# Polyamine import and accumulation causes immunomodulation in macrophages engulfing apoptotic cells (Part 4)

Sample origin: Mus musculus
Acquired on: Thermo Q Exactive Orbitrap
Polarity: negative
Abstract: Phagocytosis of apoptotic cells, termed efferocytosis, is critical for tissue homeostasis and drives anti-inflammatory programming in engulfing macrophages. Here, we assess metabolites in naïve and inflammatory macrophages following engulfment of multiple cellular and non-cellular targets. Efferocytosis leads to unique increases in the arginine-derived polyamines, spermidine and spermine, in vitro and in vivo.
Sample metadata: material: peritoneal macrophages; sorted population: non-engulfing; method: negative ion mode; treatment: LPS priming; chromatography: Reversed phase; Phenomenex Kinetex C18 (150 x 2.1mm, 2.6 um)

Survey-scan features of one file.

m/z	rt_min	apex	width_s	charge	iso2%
342.903	0.97	1.5e4	14	-	-
384.888	0.98	1.7e4	9	-	-
462.904	0.99	3.2e4	10	-	-
596.863	0.99	1.5e4	8	-	-
422.912	0.99	5.9e4	10	-	-
322.913	0.99	3.7e4	14	-	-
246.960	0.99	3.7e4	15	-	-
384.935	0.99	2.9e4	15	-	-
210.936	0.99	2.8e4	14	-	-
370.898	0.99	2.6e4	10	-	-
460.888	0.99	2.2e4	12	-	-
346.911	0.99	1.8e4	9	-	-
452.876	0.99	1.3e4	10	-	-
104.952	1.00	1.7e5	14	-	-
254.926	1.00	8.9e4	16	-	-
326.929	1.00	7.3e4	18	-	-
344.895	1.00	4.1e4	11	-	-
490.899	1.00	3.8e4	10	-	-
320.934	1.00	2.9e4	9	-	-
170.943	1.00	2.8e4	12	-	-
412.883	1.00	2.4e4	10	-	-
264.934	1.00	2.2e4	10	-	-
168.951	1.00	2.1e4	14	-	-
360.927	1.00	1.8e4	10	-	-
240.928	1.00	1.6e4	9	-	-
244.971	1.00	1.4e4	25	-	-
143.990	1.00	1.3e4	15	-	-
88.011	1.00	1.2e4	3	-	-
198.891	1.00	1.2e4	14	-	-
224.894	1.00	1.2e4	10	-	-
250.910	1.00	1.1e4	6	-	-
129.018	1.00	8.6e3	3	-	-
258.942	1.01	1.0e5	27	-	-
356.940	1.01	5.6e4	13	-	-
232.944	1.01	5.1e4	17	-	-
278.924	1.01	4.2e4	12	-	-
236.939	1.01	2.1e4	10	-	-
424.928	1.01	1.9e4	12	-	-
480.870	1.01	1.9e4	9	-	-
187.991	1.01	1.7e4	12	-	-
172.940	1.01	1.3e4	8	-	-
346.892	1.01	1.1e4	6	-	-
290.949	1.01	1.0e4	5	-	-
288.953	1.01	1.6e5	17	-	-
208.920	1.01	8.3e4	16	-	-
92.926	1.01	4.7e4	14	-	-
204.970	1.01	3.4e4	38	-	-
302.911	1.01	3.2e4	15	-	-
392.901	1.01	2.8e4	17	-	-
206.928	1.01	2.1e4	18	-	-
372.914	1.01	1.9e4	7	-	-
278.905	1.01	1.7e4	8	-	-
116.932	1.01	1.6e4	37	-	-
156.964	1.01	1.4e4	13	-	-
388.922	1.01	1.3e4	8	-	-
406.917	1.01	1.2e4	10	-	-
84.950	1.01	1.2e4	38	-	-
270.900	1.01	1.1e4	10	-	-
212.933	1.01	1.1e4	13	-	-
160.050	1.01	1.0e4	11	-	-
343.994	1.01	8.8e3	3	-	-
118.950	1.02	2.5e4	39	-	-
316.901	1.02	2.1e4	13	-	-
145.050	1.02	2.0e4	11	-	-
280.921	1.02	1.7e4	17	-	-
314.885	1.02	1.0e4	3	-	-
171.040	1.02	9.4e3	4	-	-
154.927	1.03	3.7e4	18	-	-
94.924	1.03	2.8e4	17	-	-
153.980	1.03	1.2e4	15	-	-
342.872	1.03	1.1e4	3	-	-
112.988	1.04	2.9e4	5	-	-
93.990	1.04	1.9e4	28	-	-
156.924	1.04	1.5e4	14	-	-
83.026	1.04	1.4e4	3	-	-
157.051	1.04	1.4e4	17	-	-
142.024	1.04	1.1e4	5	-	-
126.996	1.04	2.9e4	18	-	-
244.897	1.04	2.0e4	9	-	-
109.028	1.04	1.1e4	2	-	-
131.035	1.04	9.6e3	5	-	-
74.960	1.05	5.9e4	40	-	-
176.983	1.05	4.9e4	44	-	-
324.914	1.05	4.0e4	22	-	-
143.034	1.05	1.2e4	13	-	-
272.900	1.05	1.1e4	11	-	-
142.948	1.06	4.2e4	18	-	-
248.913	1.06	2.6e4	18	-	-
76.957	1.06	2.5e4	25	-	-
364.906	1.06	1.1e4	21	-	-
124.014	1.06	8.6e3	3	-	-
118.925	1.06	6.3e4	20	-	-
276.908	1.06	5.2e4	18	-	-
180.925	1.06	4.2e4	34	-	-
112.980	1.06	3.5e4	8	-	-
210.917	1.06	2.5e4	18	-	-
274.885	1.06	2.4e4	16	-	-
226.931	1.06	1.7e4	18	-	-
219.952	1.06	1.7e4	22	-	-
144.945	1.06	1.5e4	11	-	-
